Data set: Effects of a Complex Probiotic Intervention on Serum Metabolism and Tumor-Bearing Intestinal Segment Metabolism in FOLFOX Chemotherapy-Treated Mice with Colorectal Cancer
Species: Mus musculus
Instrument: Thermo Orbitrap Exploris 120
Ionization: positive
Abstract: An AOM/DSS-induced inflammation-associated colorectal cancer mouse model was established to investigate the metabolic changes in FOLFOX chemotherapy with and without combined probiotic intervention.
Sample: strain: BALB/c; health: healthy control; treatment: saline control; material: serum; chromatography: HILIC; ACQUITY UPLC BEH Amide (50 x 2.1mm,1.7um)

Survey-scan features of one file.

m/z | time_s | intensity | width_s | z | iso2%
1113.491 | 199 | 2.9e6 | 5 | - | -
744.979 | 199 | 2.5e6 | 5 | - | -
1165.973 | 199 | 2.2e6 | 5 | 1 | -
1166.473 | 199 | 1.2e6 | 5 | - | -
664.998 | 199 | 1.2e6 | 4 | - | -
254.983 | 199 | 1.2e6 | 7 | - | -
582.995 | 199 | 1.1e6 | 5 | - | -
748.989 | 199 | 9.4e5 | 3 | - | -
830.992 | 199 | 7.3e5 | 3 | - | -
829.004 | 199 | 6.5e5 | 3 | - | -
76.833 | 199 | 5.7e5 | 3 | - | -
87.220 | 199 | 3.0e6 | 5 | - | -
1130.534 | 199 | 2.9e6 | 3 | - | -
1142.513 | 199 | 2.8e6 | 4 | - | -
1171.536 | 199 | 2.6e6 | 3 | 2 | -
111.892 | 199 | 2.0e6 | 4 | - | -
1154.495 | 199 | 2.0e6 | 5 | - | -
75.558 | 199 | 1.8e6 | 4 | - | -
72.222 | 199 | 1.8e6 | 5 | - | -
76.777 | 199 | 1.7e6 | 5 | - | -
84.669 | 199 | 1.6e6 | 4 | - | -
81.333 | 199 | 1.4e6 | 4 | - | -
85.889 | 199 | 1.3e6 | 3 | - | -
93.781 | 199 | 1.2e6 | 3 | - | -
105.443 | 199 | 1.1e6 | 5 | - | -
498.968 | 199 | 1.1e6 | 7 | - | -
418.989 | 199 | 1.1e6 | 6 | - | -
80.002 | 199 | 1.1e6 | 3 | - | -
597.512 | 199 | 1.1e6 | 3 | - | -
747.001 | 199 | 1.1e6 | 4 | - | -
707.988 | 199 | 1.0e6 | 3 | - | -
89.114 | 199 | 1.0e6 | 3 | - | -
584.983 | 199 | 1.0e6 | 4 | - | -
95.000 | 199 | 1.0e6 | 3 | - | -
90.445 | 199 | 1.0e6 | 3 | - | -
121.004 | 199 | 9.3e5 | 3 | - | -
98.225 | 199 | 7.8e5 | 3 | - | -
1097.017 | 199 | 7.5e5 | 3 | - | -
228.022 | 199 | 7.1e5 | 4 | - | -
543.982 | 199 | 6.9e5 | 4 | - | -
72.277 | 199 | 6.7e5 | 3 | - | -
85.945 | 199 | 5.9e5 | 3 | - | -
435.979 | 199 | 5.8e5 | 6 | - | -
301.141 | 199 | 5.6e5 | 11 | - | -
78.220 | 199 | 5.2e5 | 3 | - | -
1183.516 | 200 | 2.4e6 | 3 | - | -
96.332 | 200 | 2.1e6 | 5 | - | -
666.986 | 200 | 1.2e6 | 3 | - | -
500.991 | 200 | 1.1e6 | 5 | - | -
625.984 | 200 | 1.0e6 | 3 | - | -
146.019 | 200 | 6.3e5 | 5 | - | -
81.389 | 200 | 5.2e5 | 3 | - | -
1124.967 | 201 | 3.0e6 | 5 | 1 | -
1002.467 | 201 | 2.6e6 | 5 | - | -
540.973 | 201 | 2.5e6 | 7 | - | -
554.999 | 201 | 1.3e6 | 5 | - | -
82.664 | 201 | 7.7e5 | 5 | - | -
73.553 | 201 | 7.4e5 | 5 | - | -
498.469 | 201 | 2.9e6 | 7 | - | -
920.464 | 201 | 2.9e6 | 5 | - | -
516.986 | 201 | 2.5e6 | 7 | - | -
1095.950 | 201 | 2.3e6 | 3 | - | -
1043.468 | 201 | 1.9e6 | 5 | - | -
973.448 | 201 | 1.7e6 | 3 | 2 | -
1137.454 | 201 | 1.3e6 | 3 | 2 | -
984.925 | 202 | 3.0e6 | 3 | - | -
633.454 | 202 | 3.0e6 | 3 | - | -
996.906 | 202 | 3.0e6 | 3 | - | -
742.967 | 202 | 2.8e6 | 7 | - | -
768.439 | 202 | 2.7e6 | 3 | - | -
1078.910 | 202 | 2.6e6 | 3 | - | -
551.451 | 202 | 2.6e6 | 4 | 2 | -
850.442 | 202 | 2.5e6 | 3 | - | -
592.452 | 202 | 2.5e6 | 3 | 2 | -
510.449 | 202 | 2.3e6 | 4 | 2 | -
645.435 | 202 | 2.3e6 | 3 | - | -
955.904 | 202 | 2.3e6 | 3 | - | -
809.441 | 202 | 2.3e6 | 3 | 2 | -
891.443 | 202 | 2.1e6 | 3 | 2 | -
932.445 | 202 | 2.0e6 | 3 | - | -
1107.931 | 202 | 1.9e6 | 2 | - | -
1066.929 | 202 | 1.9e6 | 5 | - | -
1160.914 | 202 | 1.7e6 | 3 | - | -
1148.928 | 202 | 1.7e6 | 2 | - | -
903.424 | 202 | 1.4e6 | 3 | - | -
862.422 | 202 | 1.4e6 | 3 | - | -
1037.908 | 202 | 1.3e6 | 3 | - | -
868.961 | 202 | 1.3e6 | 3 | - | -
952.941 | 202 | 1.3e6 | 3 | - | -
824.971 | 202 | 1.2e6 | 7 | - | -
1055.451 | 202 | 1.2e6 | 5 | 2 | -
766.928 | 202 | 1.1e6 | 5 | - | -
71.660 | 202 | 1.1e6 | 5 | - | -
563.431 | 202 | 9.5e5 | 4 | - | -
80.771 | 202 | 9.2e5 | 4 | - | -
89.883 | 202 | 9.1e5 | 3 | - | -
906.974 | 202 | 8.4e5 | 6 | - | -
1056.929 | 202 | 6.9e5 | 3 | - | -
98.994 | 202 | 5.0e5 | 3 | - | -
728.913 | 203 | 2.9e6 | 4 | 1 | -
574.910 | 203 | 2.9e6 | 3 | - | -
810.915 | 203 | 2.9e6 | 4 | 1 | -
627.892 | 203 | 2.7e6 | 3 | 1 | -
144.985 | 203 | 2.7e6 | 9 | - | -
540.948 | 203 | 2.6e6 | 5 | - | -
709.895 | 203 | 2.6e6 | 3 | - | -
873.901 | 203 | 2.5e6 | 3 | 1 | -
684.925 | 203 | 2.0e6 | 4 | - | -
926.883 | 203 | 1.9e6 | 3 | - | -
974.923 | 203 | 1.8e6 | 4 | - | -
721.876 | 203 | 1.7e6 | 3 | - | -
604.433 | 203 | 1.7e6 | 3 | - | -
780.419 | 203 | 1.7e6 | 3 | - | -
739.418 | 203 | 1.6e6 | 3 | - | -
885.882 | 203 | 1.6e6 | 3 | - | -
821.421 | 203 | 1.6e6 | 3 | - | -
967.885 | 203 | 1.5e6 | 3 | - | -
803.879 | 203 | 1.5e6 | 3 | - | -
1008.887 | 203 | 1.5e6 | 3 | - | -
856.861 | 203 | 1.4e6 | 3 | - | -
458.945 | 203 | 1.4e6 | 5 | - | -
762.877 | 203 | 1.4e6 | 3 | - | -
210.956 | 203 | 1.4e6 | 6 | - | -
938.863 | 203 | 1.3e6 | 2 | - | -
564.909 | 203 | 1.3e6 | 5 | - | -
1020.868 | 203 | 1.2e6 | 3 | - | -
698.416 | 203 | 1.2e6 | 3 | - | -
657.415 | 203 | 1.2e6 | 3 | - | -
522.430 | 203 | 1.1e6 | 3 | 2 | -
892.919 | 203 | 1.1e6 | 3 | - | -
792.400 | 203 | 1.0e6 | 3 | 2 | -
624.929 | 203 | 1.0e6 | 3 | - | -
788.933 | 203 | 9.6e5 | 3 | - | -
870.938 | 203 | 9.5e5 | 6 | - | -
706.931 | 203 | 9.5e5 | 3 | - | -
481.428 | 203 | 8.9e5 | 3 | - | -
518.966 | 203 | 8.5e5 | 5 | - | -
976.903 | 203 | 8.4e5 | 3 | - | -
616.413 | 203 | 7.9e5 | 3 | - | -
469.447 | 203 | 7.7e5 | 3 | - | -
628.394 | 203 | 7.5e5 | 3 | 2 | -
894.900 | 203 | 7.5e5 | 3 | - | -
751.398 | 203 | 7.1e5 | 3 | - | -
426.987 | 203 | 4.0e5 | 7 | - | -
492.907 | 203 | 2.9e6 | 3 | - | -
646.911 | 203 | 2.6e6 | 4 | - | -
545.889 | 203 | 2.0e6 | 4 | - | -
639.873 | 203 | 1.9e6 | 3 | - | -
774.858 | 203 | 1.8e6 | 3 | - | -
680.875 | 203 | 1.8e6 | 3 | - | -
598.872 | 203 | 1.7e6 | 3 | - | -
692.855 | 203 | 1.7e6 | 3 | - | -
462.031 | 203 | 1.7e6 | 2 | - | -
651.853 | 203 | 1.3e6 | 3 | - | -
403.988 | 203 | 1.3e6 | 2 | - | -
557.870 | 203 | 1.3e6 | 3 | - | -
815.859 | 203 | 1.3e6 | 3 | 1 | -
216.022 | 203 | 1.2e6 | 3 | - | -
451.906 | 203 | 1.2e6 | 3 | - | -
812.896 | 203 | 1.1e6 | 3 | - | -
730.893 | 203 | 1.1e6 | 3 | - | -
663.835 | 203 | 1.0e6 | 3 | - | -
376.942 | 203 | 9.5e5 | 5 | - | -
475.867 | 203 | 9.3e5 | 3 | - | -
834.878 | 203 | 9.3e5 | 4 | - | -
569.850 | 203 | 9.0e5 | 3 | - | -
256.014 | 203 | 8.5e5 | 3 | - | -
752.875 | 203 | 8.2e5 | 4 | - | -
652.845 | 203 | 8.1e5 | 3 | - | -
916.882 | 203 | 7.6e5 | 3 | - | -
734.850 | 203 | 7.2e5 | 3 | - | -
790.885 | 203 | 6.7e5 | 2 | - | -
786.838 | 203 | 6.6e5 | 3 | - | -
542.927 | 203 | 6.6e5 | 4 | - | -
460.924 | 203 | 5.4e5 | 3 | - | -
896.880 | 203 | 4.8e5 | 3 | - | -
107.967 | 203 | 3.9e5 | 5 | - | -
321.986 | 204 | 1.8e6 | 3 | - | -
610.852 | 204 | 1.8e6 | 5 | - | -
463.886 | 204 | 1.2e6 | 3 | - | -
626.883 | 204 | 1.0e6 | 5 | - | -
648.890 | 204 | 9.3e5 | 3 | - | -
487.847 | 204 | 6.9e5 | 3 | - | -
361.979 | 204 | 6.9e5 | 3 | - | -
708.884 | 204 | 6.1e5 | 3 | - | -
279.975 | 204 | 5.8e5 | 3 | - | -
345.947 | 204 | 5.7e5 | 5 | - | -
482.906 | 204 | 5.7e5 | 3 | - | -
814.879 | 204 | 4.3e5 | 3 | - | -
836.859 | 204 | 4.2e5 | 3 | - | -
623.823 | 204 | 3.8e5 | 3 | - | -
364.008 | 205 | 2.4e6 | 3 | - | -
321.997 | 205 | 1.9e6 | 2 | - | -
216.033 | 205 | 1.7e6 | 2 | - | -
544.881 | 205 | 1.5e6 | 5 | - | -
387.969 | 205 | 1.4e6 | 2 | - | -
446.011 | 205 | 1.4e6 | 3 | - | -
282.005 | 205 | 1.3e6 | 2 | - | -
541.819 | 205 | 8.2e5 | 3 | - | -
588.870 | 205 | 5.7e5 | 3 | - | -
493.933 | 205 | 5.1e5 | 3 | - | -
884.788 | 205 | 3.8e5 | 5 | - | -
566.888 | 205 | 3.8e5 | 4 | - | -
650.874 | 205 | 3.0e5 | 4 | - | -
594.801 | 205 | 2.6e5 | 3 | - | -
170.033 | 205 | 2.1e6 | 2 | - | -
90.055 | 205 | 1.8e6 | 3 | - | -
528.849 | 205 | 1.5e6 | 5 | - | -
133.074 | 205 | 1.1e6 | 3 | - | -
400.903 | 205 | 9.5e5 | 5 | - | -
954.686 | 205 | 6.7e5 | 4 | - | -
634.814 | 205 | 5.5e5 | 5 | - | -
718.797 | 205 | 5.1e5 | 3 | - | -
932.703 | 205 | 5.0e5 | 4 | - | -
506.867 | 205 | 4.9e5 | 5 | - | -
605.793 | 205 | 4.8e5 | 3 | - | -
740.780 | 205 | 4.1e5 | 3 | - | -
583.810 | 205 | 4.1e5 | 3 | - | -
484.885 | 205 | 3.8e5 | 3 | - | -
672.852 | 205 | 3.7e5 | 4 | - | -
625.802 | 205 | 3.6e5 | 3 | - | -
499.828 | 205 | 3.2e5 | 3 | - | -
667.793 | 205 | 3.0e5 | 3 | - | -
824.761 | 205 | 2.9e5 | 3 | - | -
758.813 | 205 | 2.9e5 | 4 | - | -
568.868 | 205 | 2.6e5 | 3 | - | -
656.802 | 205 | 2.5e5 | 3 | - | -
462.903 | 205 | 2.2e5 | 3 | - | -
462.878 | 206 | 1.7e6 | 6 | - | -
265.111 | 206 | 1.1e6 | 10 | 1 | -
530.828 | 206 | 1.1e6 | 5 | - | -
614.811 | 206 | 9.4e5 | 5 | 1 | -
318.900 | 206 | 9.3e5 | 5 | - | -
120.102 | 206 | 7.4e5 | 14 | - | -
568.842 | 206 | 6.2e5 | 5 | - | -
590.849 | 206 | 4.1e5 | 5 | - | -
144.927 | 206 | 4.1e5 | 11 | - | -
802.781 | 206 | 3.5e5 | 4 | - | -
126.103 | 206 | 3.5e5 | 10 | - | -
780.801 | 206 | 3.4e5 | 5 | - | -
826.739 | 206 | 3.4e5 | 4 | - | -
674.835 | 206 | 2.8e5 | 3 | - | -
650.842 | 206 | 2.8e5 | 4 | - | -
252.928 | 206 | 2.8e5 | 5 | - | -
208.938 | 206 | 2.6e5 | 4 | - | -
707.810 | 206 | 2.4e5 | 5 | - | -
296.918 | 206 | 2.0e5 | 3 | - | -
886.765 | 206 | 1.9e5 | 4 | - | -
630.867 | 206 | 1.8e5 | 3 | - | -
645.811 | 206 | 1.7e5 | 3 | - | -
335.926 | 206 | 1.4e5 | 6 | - | -
424.864 | 207 | 1.3e6 | 5 | - | -
552.810 | 207 | 1.3e6 | 5 | - | -
486.839 | 207 | 1.2e6 | 5 | - | -
676.811 | 207 | 9.8e5 | 5 | 1 | -
592.829 | 207 | 9.7e5 | 5 | 1 | -
570.846 | 207 | 9.2e5 | 5 | 1 | -
508.846 | 207 | 8.8e5 | 5 | - | -
654.829 | 207 | 8.7e5 | 5 | 1 | -
402.882 | 207 | 8.7e5 | 5 | - | -
698.795 | 207 | 8.3e5 | 5 | - | -
486.864 | 207 | 7.1e5 | 5 | - | -
782.775 | 207 | 6.9e5 | 4 | 1 | -
636.793 | 207 | 6.4e5 | 5 | - | -
658.775 | 207 | 5.7e5 | 4 | - | -
262.981 | 207 | 5.3e5 | 10 | - | -
738.811 | 207 | 5.0e5 | 5 | - | -
632.847 | 207 | 4.6e5 | 4 | - | -
319.895 | 207 | 4.6e5 | 12 | - | -
720.775 | 207 | 4.6e5 | 5 | - | -
804.758 | 207 | 4.6e5 | 5 | 1 | -
760.793 | 207 | 4.3e5 | 5 | - | -
696.816 | 207 | 3.8e5 | 4 | - | -
950.740 | 207 | 2.9e5 | 3 | - | -
548.865 | 207 | 2.8e5 | 3 | - | -
833.784 | 207 | 2.7e5 | 3 | - | -
592.803 | 207 | 2.7e5 | 4 | - | -
125.021 | 207 | 2.6e5 | 3 | - | -
1136.742 | 207 | 2.5e5 | 3 | - | -
749.802 | 207 | 2.3e5 | 3 | - | -
764.739 | 207 | 1.9e5 | 4 | - | -
1158.724 | 207 | 1.8e5 | 3 | - | -
742.756 | 207 | 1.8e5 | 3 | - | -
959.758 | 207 | 1.8e5 | 3 | - | -
302.974 | 207 | 1.7e5 | 6 | - | -
526.883 | 207 | 1.6e5 | 4 | - | -
441.891 | 207 | 1.5e5 | 5 | - | -
926.781 | 207 | 1.5e5 | 3 | - | -
1034.721 | 207 | 1.5e5 | 4 | - | -
895.786 | 207 | 1.5e5 | 3 | - | -
1043.742 | 207 | 1.4e5 | 3 | - | -
401.898 | 207 | 1.4e5 | 5 | - | -
1127.722 | 207 | 1.3e5 | 3 | - | -
1118.703 | 207 | 1.1e5 | 3 | - | -
1085.731 | 207 | 1.0e5 | 3 | - | -
842.801 | 207 | 9.4e4 | 3 | - | -
972.722 | 207 | 8.8e4 | 3 | - | -
880.835 | 207 | 7.7e4 | 3 | - | -
176.128 | 207 | 1.3e6 | 3 | - | -
163.110 | 207 | 6.9e5 | 3 | - | -
906.773 | 207 | 6.5e5 | 5 | 1 | -
103.039 | 207 | 6.3e5 | 3 | - | -
822.792 | 207 | 6.2e5 | 5 | 1 | -
102.091 | 207 | 4.8e5 | 5 | - | -
990.758 | 207 | 4.6e5 | 4 | 1 | -
800.809 | 207 | 3.5e5 | 5 | 1 | -
1052.760 | 207 | 3.5e5 | 3 | 1 | -
359.888 | 207 | 3.3e5 | 8 | - | -
968.777 | 207 | 3.2e5 | 4 | 1 | -
266.097 | 207 | 3.2e5 | 3 | - | -
844.775 | 207 | 2.9e5 | 5 | - | -
1012.741 | 207 | 2.6e5 | 4 | - | -
358.893 | 207 | 2.5e5 | 4 | - | -
864.785 | 207 | 2.4e5 | 4 | - | -
917.767 | 207 | 2.4e5 | 3 | - | -
875.776 | 207 | 2.2e5 | 3 | - | -
853.794 | 207 | 2.0e5 | 3 | - | -
1001.750 | 207 | 2.0e5 | 3 | - | -
329.007 | 207 | 1.8e5 | 5 | - | -
531.825 | 207 | 1.8e5 | 5 | - | -
769.812 | 207 | 1.8e5 | 3 | - | -
948.767 | 207 | 1.8e5 | 4 | - | -
937.775 | 207 | 1.6e5 | 3 | - | -
1054.730 | 207 | 1.5e5 | 3 | - | -
1116.730 | 207 | 1.5e5 | 3 | - | -
465.852 | 207 | 1.5e5 | 7 | - | -
250.892 | 207 | 1.5e5 | 10 | - | -
85.028 | 207 | 1.5e5 | 3 | - | -
1134.762 | 207 | 1.5e5 | 3 | - | -
160.133 | 207 | 1.4e5 | 3 | - | -
929.758 | 207 | 1.3e5 | 3 | - | -
970.751 | 207 | 1.3e5 | 3 | - | -
907.274 | 207 | 1.2e5 | 3 | 2 | -
1050.781 | 207 | 1.1e5 | 3 | - | -
865.284 | 207 | 1.0e5 | 3 | - | -
717.826 | 207 | 9.2e4 | 3 | - | -
571.817 | 207 | 7.5e4 | 4 | - | -
1117.231 | 207 | 7.2e4 | 3 | - | -
1074.741 | 208 | 2.8e5 | 4 | 1 | -
425.859 | 208 | 2.7e5 | 8 | - | -
356.856 | 208 | 1.3e5 | 7 | - | -
885.790 | 208 | 1.3e5 | 4 | - | -
685.829 | 208 | 1.2e5 | 3 | - | -
876.276 | 208 | 1.1e5 | 4 | - | -
1033.249 | 208 | 7.5e4 | 3 | - | -
462.821 | 208 | 7.2e4 | 4 | - | -
203.139 | 209 | 3.6e5 | 3 | - | -
290.884 | 209 | 1.8e5 | 7 | - | -
507.862 | 209 | 1.0e5 | 5 | - | -
338.342 | 209 | 8.6e4 | 16 | - | -
1002.247 | 209 | 8.4e4 | 3 | - | -
396.848 | 209 | 8.1e4 | 6 | - | -
391.284 | 209 | 5.3e4 | 16 | - | -
198.124 | 209 | 1.4e5 | 16 | - | -
342.191 | 209 | 8.6e4 | 4 | - | -
180.102 | 209 | 8.1e4 | 3 | - | -
206.117 | 209 | 5.7e4 | 3 | - | -
116.082 | 210 | 2.5e6 | 8 | 1 | -
118.061 | 210 | 7.0e5 | 6 | - | -
204.123 | 210 | 3.4e5 | 14 | - | -
125.082 | 210 | 1.2e5 | 24 | - | -
147.090 | 210 | 9.0e4 | 3 | - | -
132.083 | 210 | 8.4e4 | 4 | - | -
132.082 | 210 | 6.5e4 | 5 | - | -
204.134 | 210 | 6.0e4 | 14 | - | -
132.070 | 210 | 5.9e4 | 5 | - | -
144.102 | 211 | 2.3e6 | 3 | 1 | -
288.075 | 211 | 1.5e6 | 3 | - | -
99.055 | 211 | 9.3e5 | 8 | - | -
310.056 | 211 | 9.2e5 | 3 | - | -
130.097 | 211 | 8.6e5 | 16 | 1 | -
332.038 | 211 | 5.8e5 | 3 | - | -
76.076 | 211 | 5.7e5 | 15 | - | -
270.064 | 211 | 4.0e5 | 3 | - | -
255.097 | 211 | 1.9e5 | 10 | - | -
180.978 | 211 | 1.9e5 | 13 | - | -
203.053 | 211 | 1.6e5 | 9 | - | -
246.134 | 211 | 1.4e5 | 69 | - | -
344.207 | 211 | 1.4e5 | 4 | - | -
123.055 | 211 | 1.1e5 | 13 | - | -
126.022 | 211 | 1.1e5 | 2 | - | -
170.033 | 211 | 6.3e4 | 5 | - | -
109.076 | 211 | 5.8e4 | 16 | - | -
224.128 | 211 | 5.1e4 | 13 | - | -
143.082 | 212 | 1.8e5 | 12 | - | -
199.119 | 212 | 1.3e5 | 5 | - | -
273.181 | 212 | 1.1e5 | 3 | - | -
261.144 | 212 | 9.4e4 | 6 | - | -
186.149 | 212 | 8.2e4 | 8 | - | -
187.108 | 212 | 7.0e4 | 6 | - | -
153.088 | 212 | 6.4e4 | 13 | - | -
129.066 | 212 | 2.1e6 | 4 | 1 | -
365.105 | 212 | 5.3e5 | 3 | - | -
175.108 | 212 | 4.0e5 | 10 | - | -
111.055 | 212 | 3.2e5 | 16 | - | -
70.065 | 212 | 2.8e5 | 17 | - | -
197.090 | 212 | 1.8e5 | 9 | - | -
127.098 | 212 | 1.6e5 | 15 | - | -
75.055 | 212 | 1.3e5 | 10 | - | -
71.060 | 212 | 1.2e5 | 9 | - | -
